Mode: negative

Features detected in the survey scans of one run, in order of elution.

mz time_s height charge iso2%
848.625 1035 3.9e1 - -
1037.757 1035 3.8e1 1 -
868.663 1035 3.4e1 - -
961.694 1035 3.0e1 - -
709.557 1035 2.9e1 - -
325.189 1035 2.1e1 - -
872.664 1035 4.4e1 - -
741.506 1035 3.8e1 - -
806.636 1035 3.2e1 - -
978.709 1035 2.9e1 - -
423.322 1035 2.6e1 - -
954.689 1035 1.9e1 - -
1099.734 1035 1.5e1 - -
701.499 1036 5.2e1 - -
799.609 1036 3.9e1 - -
833.630 1036 3.5e1 - -
1095.761 1036 3.2e1 - -
992.700 1036 2.0e1 - -
912.689 1036 5.2e1 - -
137.890 1036 3.3e1 - -
956.693 1036 2.1e1 - -
1171.808 1036 1.7e1 - -
988.641 1036 1.1e1 - -
928.704 1037 4.4e1 - -
1005.711 1037 4.1e1 - -
759.615 1037 3.1e1 - -
1023.729 1037 2.7e1 - -
975.666 1037 2.4e1 - -
753.610 1037 2.4e1 - -
1075.778 1037 2.1e1 - -
1115.790 1037 1.5e1 - -
1021.747 1037 5.3e1 - -
1121.814 1037 4.6e1 - -
789.574 1037 4.3e1 - -
714.499 1037 4.2e1 - -
493.331 1037 3.9e1 - -
977.694 1037 3.5e1 - -
733.532 1037 3.5e1 - -
201.800 1037 1.4e1 - -
787.596 1038 5.6e1 - -
